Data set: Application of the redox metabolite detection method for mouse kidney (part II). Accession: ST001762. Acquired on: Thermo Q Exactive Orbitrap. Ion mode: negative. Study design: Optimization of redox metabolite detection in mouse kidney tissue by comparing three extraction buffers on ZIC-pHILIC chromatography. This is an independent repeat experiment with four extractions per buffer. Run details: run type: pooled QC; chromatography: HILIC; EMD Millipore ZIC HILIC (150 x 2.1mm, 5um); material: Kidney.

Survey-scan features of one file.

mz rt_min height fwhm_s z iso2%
420.022 10.60 2.4e5 10 1 -
133.009 10.60 2.3e5 13 - -
672.941 10.60 2.0e5 9 - -
319.012 10.60 1.8e5 10 - -
198.017 10.60 1.7e5 13 - -
531.920 10.60 1.6e5 7 - -
291.012 10.60 1.5e5 15 - -
574.963 10.60 1.5e5 8 - -
228.028 10.60 1.5e5 20 - -
178.940 10.60 1.5e5 9 - -
333.027 10.60 1.3e5 14 - -
651.881 10.60 1.3e5 9 - -
555.866 10.60 1.3e5 10 - -
457.888 10.60 1.2e5 11 - -
275.022 10.60 1.0e5 11 - -
510.860 10.60 9.9e4 12 - -
813.961 10.60 9.6e4 9 - -
226.039 10.60 8.4e4 19 - -
269.091 10.62 1.2e5 14 - -
694.925 10.62 1.1e5 12 - -
303.095 10.62 8.1e4 13 - -
238.977 10.62 8.0e4 11 - -
254.913 10.64 9.0e5 14 - -
216.928 10.64 7.9e5 22 - -
412.883 10.64 7.8e5 14 - -
334.880 10.64 6.2e5 13 - -
174.947 10.64 5.1e5 24 - -
261.949 10.64 3.9e5 16 - -
196.951 10.64 2.9e5 13 - -
158.925 10.64 2.6e5 11 - -
168.991 10.64 2.3e5 15 - -
198.918 10.64 2.1e5 24 - -
298.024 10.64 2.1e5 20 - -
136.962 10.64 2.1e5 17 - -
230.991 10.64 2.0e5 14 - -
404.061 10.64 1.9e5 9 - -
236.903 10.64 1.6e5 16 - -
345.058 10.64 1.4e5 14 - -
268.983 10.64 1.3e5 13 - -
96.960 10.64 1.2e5 9 - -
210.017 10.64 1.2e5 13 - -
136.950 10.64 1.2e5 15 - -
431.098 10.64 1.1e5 9 - -
410.037 10.64 1.0e5 11 - -
180.952 10.64 1.0e5 17 - -
199.001 10.64 1.0e5 26 - -
334.063 10.64 1.0e5 11 - -
273.073 10.64 9.9e4 10 - -
366.068 10.64 9.5e4 20 1 -
232.894 10.64 9.4e4 9 - -
294.928 10.64 9.0e4 10 - -
265.148 10.64 8.6e4 23 - -
178.884 10.64 8.4e4 9 - -
444.034 10.64 8.1e4 16 - -
464.046 10.64 7.6e4 12 - -
398.887 10.64 7.5e4 11 - -
359.015 10.66 1.2e5 10 - -
336.062 10.67 3.0e5 9 - -
168.007 10.67 2.4e5 13 - -
280.013 10.67 2.2e5 11 - -
133.010 10.67 1.9e5 13 - -
426.914 10.67 1.5e5 12 - -
408.047 10.67 1.5e5 9 - -
434.865 10.67 1.2e5 15 - -
266.968 10.67 1.2e5 9 - -
436.828 10.67 1.1e5 4 - -
553.903 10.67 9.7e4 14 - -
116.007 10.67 9.2e4 17 - -
364.065 10.67 8.9e4 22 - -
454.839 10.67 8.1e4 11 - -
392.016 10.69 1.3e5 16 - -
333.060 10.71 9.0e5 12 - -
407.028 10.71 8.3e5 11 1 -
425.039 10.71 8.2e5 9 1 5
328.937 10.71 4.4e5 15 - -
312.977 10.71 4.1e5 9 - -
261.038 10.71 3.7e5 12 1 -
333.121 10.71 3.1e5 14 1 -
348.026 10.71 2.9e5 8 - -
467.045 10.71 2.3e5 11 1 -
406.032 10.71 1.9e5 11 - -
475.031 10.71 1.4e5 7 - -
424.042 10.71 1.4e5 9 - -
306.083 10.71 1.2e5 13 - -
532.842 10.71 1.2e5 7 - -
270.986 10.71 1.0e5 16 - -
412.870 10.71 9.6e4 14 - -
410.954 10.71 9.4e4 11 - -
534.805 10.71 9.3e4 13 - -
601.140 10.71 9.1e4 16 - -
382.551 10.71 8.9e4 7 - -
575.885 10.71 8.6e4 15 - -
166.023 10.71 7.8e4 9 - -
372.119 10.71 7.6e4 7 - -
311.981 10.71 7.6e4 11 - -
346.948 10.73 2.9e5 22 - -
304.983 10.73 7.7e4 16 - -
442.053 10.75 4.8e5 12 - -
274.141 10.75 2.9e5 12 - -
304.992 10.75 2.8e5 12 - -
314.064 10.75 1.6e5 4 - -
182.964 10.75 1.5e5 15 - -
442.554 10.75 1.1e5 13 - -
386.097 10.75 8.4e4 11 - -
112.988 10.75 8.0e4 13 - -
91.022 10.78 7.8e5 145 - -
217.119 10.78 5.4e5 15 - -
387.011 10.78 2.0e5 13 - -
390.955 10.78 1.4e5 20 - -
144.111 10.78 1.1e5 80 - -
381.215 10.78 1.1e5 10 - -
135.945 10.78 1.1e5 24 - -
394.016 10.78 1.1e5 11 - -
424.056 10.78 1.0e5 23 - -
438.983 10.78 9.3e4 15 - -
320.075 10.78 9.3e4 19 - -
135.045 10.78 9.0e4 37 - -
245.028 10.78 7.8e4 4 - -
423.046 10.80 1.1e5 15 - -
135.024 10.82 7.6e5 11 - -
135.035 10.82 7.0e5 15 - -
299.015 10.82 4.3e5 21 - -
310.988 10.82 3.1e5 27 1 -
221.060 10.82 2.9e5 14 - -
503.162 10.82 2.9e5 17 - -
135.022 10.82 2.6e5 9 - -
125.024 10.82 2.3e5 22 - -
348.956 10.82 2.2e5 17 - -
235.014 10.82 1.9e5 16 - -
422.999 10.82 1.7e5 17 - -
317.183 10.82 1.6e5 12 - -
424.951 10.82 1.5e5 15 - -
256.079 10.82 1.5e5 6 - -
285.019 10.82 1.3e5 11 - -
247.130 10.82 1.2e5 11 - -
446.933 10.82 1.2e5 12 - -
336.888 10.82 1.2e5 18 - -
309.992 10.82 1.0e5 11 - -
230.000 10.82 1.0e5 6 - -
544.910 10.82 9.7e4 6 - -
244.059 10.82 8.1e4 6 - -
315.096 10.82 7.7e4 9 - -
326.974 10.85 7.8e5 16 1 -
75.009 10.85 7.7e5 22 - -
88.988 10.85 5.5e5 17 - -
416.040 10.85 3.5e5 16 1 -
361.009 10.85 3.2e5 12 - -
72.993 10.85 2.7e5 22 - -
135.037 10.85 2.7e5 9 - -
298.060 10.85 2.0e5 17 - -
423.053 10.85 1.9e5 15 - -
277.050 10.85 1.3e5 12 - -
279.085 10.85 1.1e5 9 - -
422.984 10.85 1.1e5 13 - -
337.126 10.85 1.0e5 13 - -
342.939 10.85 8.7e4 13 - -
225.062 10.85 8.7e4 11 - -
241.030 10.85 8.4e4 6 - -
440.916 10.85 7.6e4 9 - -
359.120 10.87 2.7e5 15 - -
124.007 10.89 5.2e5 11 - -
391.033 10.89 4.9e5 4 - -
146.046 10.89 4.6e5 9 - -
263.475 10.89 4.3e5 18 2 -
303.131 10.89 3.6e5 13 1 -
394.966 10.89 3.3e5 5 - -
497.055 10.89 3.1e5 12 1 -
535.037 10.89 2.9e5 11 1 -
559.180 10.89 2.8e5 11 1 -
555.109 10.89 2.4e5 12 1 -
318.096 10.89 2.4e5 5 - -
245.125 10.89 2.1e5 12 - -
459.000 10.89 1.9e5 6 - -
306.113 10.89 1.5e5 7 - -
390.036 10.89 1.4e5 5 - -
404.015 10.89 1.4e5 9 - -
219.049 10.89 9.5e4 17 - -
279.052 10.89 9.2e4 13 - -
307.048 10.89 9.0e4 15 - -
367.052 10.89 8.5e4 6 - -
504.165 10.89 8.3e4 15 - -
239.077 10.89 7.8e4 6 - -
135.026 10.93 8.8e5 9 - -
505.989 10.93 8.4e5 15 1 1
201.038 10.93 5.3e5 19 - -
437.019 10.93 4.8e5 14 - -
157.012 10.93 4.5e5 22 - -
394.068 10.93 4.4e5 15 - -
456.993 10.93 2.9e5 16 1 -
263.038 10.93 2.6e5 7 - -
306.940 10.93 2.2e5 27 - -
89.006 10.93 2.1e5 11 - -
289.141 10.93 2.1e5 11 - -
141.020 10.93 2.0e5 15 - -
278.037 10.93 1.4e5 11 - -
253.086 10.93 1.4e5 11 - -
193.055 10.93 1.4e5 11 - -
283.030 10.93 1.0e5 16 - -
195.992 10.93 1.0e5 13 - -
342.948 10.93 9.2e4 9 - -
314.980 10.93 9.0e4 6 - -
287.172 10.93 8.2e4 9 - -
368.008 10.93 7.9e4 15 - -
363.068 10.94 1.3e5 24 - -
423.061 10.94 8.1e4 11 - -
317.147 10.96 4.2e5 14 1 -
402.995 10.96 4.0e5 15 - -
560.142 10.96 3.8e5 12 1 -
224.033 10.96 3.3e5 12 - -
96.977 10.96 3.3e5 28 - -
313.081 10.96 2.2e5 10 - -
319.044 10.96 1.9e5 20 - -
279.566 10.96 1.9e5 12 2 -
365.085 10.96 1.7e5 15 - -
135.049 10.96 1.2e5 9 - -
133.087 10.96 1.1e5 74 - -
219.036 10.96 1.0e5 17 - -
685.011 10.96 9.1e4 14 - -
409.100 10.96 9.0e4 9 - -
250.145 10.96 8.4e4 9 - -
392.028 10.96 8.1e4 11 - -
366.108 10.98 2.9e5 12 - -
396.068 10.98 2.0e5 15 - -
282.522 10.98 1.6e5 11 2 -
527.958 11.00 3.8e5 16 1 10
279.233 11.00 1.9e5 5 - -
652.049 11.00 1.6e5 14 - -
272.000 11.00 1.2e5 13 - -
587.031 11.00 1.2e5 14 - -
372.004 11.00 1.1e5 11 - -
239.004 11.00 1.0e5 14 - -
135.040 11.00 9.5e4 22 - -
588.034 11.00 9.4e4 6 - -
363.038 11.00 8.8e4 15 - -
105.936 11.00 8.7e4 9 - -
556.980 11.00 8.2e4 6 - -
176.020 11.03 3.3e5 17 - -
325.520 11.03 2.4e5 13 2 -
104.035 11.03 1.7e5 17 - -
135.020 11.03 1.5e5 6 - -
251.104 11.03 1.2e5 14 - -
207.114 11.03 1.0e5 15 - -
439.019 11.03 9.9e4 13 - -
256.236 11.03 9.3e4 53 - -
351.038 11.07 8.4e5 4 1 -
379.033 11.07 7.0e5 4 1 5
347.040 11.07 6.6e5 4 - -
115.004 11.07 6.5e5 9 - -
145.014 11.07 6.3e5 9 - -
390.037 11.07 5.5e5 6 - -
482.102 11.07 4.9e5 18 1 -
367.052 11.07 3.6e5 4 - -
503.055 11.07 3.4e5 9 - -
349.023 11.07 2.6e5 4 - -
230.997 11.07 2.6e5 16 - -
332.063 11.07 2.4e5 4 - -
260.125 11.07 2.2e5 4 - -
350.042 11.07 2.0e5 4 - -
304.061 11.07 2.0e5 6 - -
323.029 11.07 1.7e5 5 - -
229.012 11.07 1.7e5 4 - -
331.072 11.07 1.7e5 7 - -
118.952 11.07 1.7e5 19 - -
88.040 11.07 1.6e5 11 - -
274.104 11.07 1.5e5 10 - -
134.047 11.07 1.5e5 6 - -
378.037 11.07 1.4e5 4 - -
164.057 11.07 1.4e5 6 - -
240.547 11.07 1.4e5 17 - -
385.063 11.07 1.3e5 6 - -
244.059 11.07 1.3e5 4 - -
74.025 11.07 1.2e5 32 - -
112.986 11.07 1.0e5 50 - -
662.105 11.07 1.0e5 6 - -
145.051 11.07 1.0e5 76 - -
352.053 11.07 1.0e5 6 - -
295.885 11.07 8.6e4 5 - -
189.052 11.07 8.4e4 9 - -
353.054 11.07 8.0e4 4 - -
393.010 11.11 7.7e5 24 - -
570.074 11.11 2.5e5 13 1 -
460.028 11.11 2.5e5 14 - -
310.115 11.11 2.2e5 28 - -
481.168 11.11 1.2e5 10 - -
403.148 11.11 1.1e5 13 - -
254.989 11.11 9.1e4 12 - -
592.056 11.11 8.6e4 13 - -
536.069 11.12 1.9e5 12 1 -
177.546 11.14 5.3e5 13 2 -
378.081 11.14 2.7e5 12 1 -
289.116 11.14 2.5e5 12 1 -
180.067 11.14 9.5e4 13 - -
152.927 11.14 8.4e4 46 - -
454.076 11.18 4.1e5 13 1 -
384.033 11.18 3.7e5 13 1 -
135.971 11.18 3.1e5 267 - -
465.151 11.18 2.0e5 11 1 -
282.085 11.18 1.7e5 11 - -
620.023 11.18 1.3e5 14 1 -
459.199 11.18 1.2e5 13 1 -
307.151 11.18 1.1e5 19 - -
482.010 11.18 1.1e5 12 - -
725.112 11.18 8.4e4 9 - -
362.075 11.18 8.4e4 10 - -
391.033 11.20 7.6e5 4 - -
346.056 11.20 6.0e5 4 1 5
318.096 11.20 5.7e5 4 - -
351.038 11.20 3.1e5 4 - -
347.040 11.20 2.6e5 4 - -
367.052 11.20 2.5e5 4 - -
390.037 11.20 1.8e5 6 - -
332.110 11.20 1.4e5 17 - -
241.012 11.21 1.3e5 16 - -
74.994 11.21 9.7e4 28 - -
377.013 11.21 9.2e4 14 - -
764.055 11.21 8.5e4 15 - -
260.026 11.25 8.3e4 16 - -
129.019 11.29 8.0e5 6 1 -
152.989 11.29 4.6e5 30 - -
465.029 11.29 2.9e5 14 1 18
394.965 11.29 2.1e5 5 - -
124.007 11.29 2.1e5 9 - -
523.058 11.29 1.4e5 12 1 -
349.055 11.29 9.8e4 21 - -
269.091 11.29 8.3e4 10 - -
199.000 11.29 8.1e4 35 - -
203.104 11.32 3.5e5 13 - -
447.063 11.32 2.7e5 12 1 7
149.009 11.32 1.9e5 15 - -
304.061 11.32 1.6e5 9 - -
294.029 11.32 1.4e5 17 - -
528.181 11.32 1.2e5 12 1 -
168.521 11.32 9.3e4 9 - -
206.031 11.32 8.5e4 26 - -
337.044 11.32 8.2e4 12 - -
253.217 11.32 7.7e4 16 - -
306.077 11.34 1.3e5 13 - -
481.001 11.36 4.0e5 14 - -
137.041 11.36 3.3e5 13 - -
482.996 11.36 1.8e5 14 1 13
297.071 11.36 1.7e5 13 1 109
373.066 11.36 1.2e5 13 - -
212.037 11.36 1.2e5 15 - -
667.150 11.36 1.1e5 9 1 -
289.068 11.36 1.1e5 12 - -
449.082 11.36 9.7e4 13 - -
378.189 11.36 9.2e4 12 - -
239.997 11.36 8.3e4 15 - -
135.945 11.36 7.9e4 39 - -
517.156 11.38 1.3e5 9 - -
115.076 11.39 5.3e5 19 - -
339.037 11.39 3.1e5 18 1 -
356.388 11.39 1.1e5 11 - -
241.047 11.39 9.1e4 15 - -
267.039 11.39 8.4e4 7 - -
368.060 11.41 2.8e5 13 1 -
129.019 11.43 8.5e5 24 - -
535.084 11.43 4.5e5 14 2 -
344.160 11.43 4.0e5 15 1 -
483.127 11.43 3.0e5 13 1 -
242.057 11.43 1.4e5 14 - -
505.109 11.43 9.5e4 11 - -
413.034 11.43 9.5e4 16 - -
263.041 11.47 8.9e5 17 1 -
285.024 11.47 1.8e5 18 1 -
297.017 11.47 9.1e4 10 - -
105.936 11.47 8.3e4 35 - -
380.048 11.47 7.9e4 19 - -
304.079 11.49 1.5e5 12 - -
632.100 11.49 1.2e5 15 1 9
261.073 11.50 2.1e5 13 - -
361.019 11.50 1.9e5 19 - -
197.977 11.50 1.2e5 11 - -
210.034 11.50 1.1e5 28 - -
188.020 11.50 9.6e4 22 - -
382.093 11.50 7.9e4 12 - -
221.030 11.50 7.6e4 19 - -
383.001 11.50 7.5e4 14 - -
403.113 11.52 1.6e5 16 1 -
407.065 11.52 1.1e5 12 - -
290.100 11.54 3.5e5 12 1 -
102.056 11.54 1.2e5 17 - -
205.035 11.57 6.1e5 28 1 -
278.015 11.57 2.9e5 15 - -
353.005 11.57 2.9e5 11 1 -
281.015 11.57 2.8e5 16 1 -
189.088 11.57 1.9e5 17 - -
331.070 11.57 1.1e5 11 - -
399.083 11.57 8.9e4 10 - -
348.105 11.57 8.4e4 12 - -
136.962 11.57 7.9e4 48 - -
236.024 11.57 7.5e4 7 - -
260.125 11.59 1.1e5 17 - -
296.026 11.61 1.8e5 16 - -
138.020 11.61 1.0e5 67 - -
353.037 11.61 9.1e4 13 - -
78.959 11.65 4.2e5 20 - -
262.953 11.65 1.7e5 16 - -
158.944 11.65 1.0e5 33 - -
208.947 11.65 9.3e4 15 - -
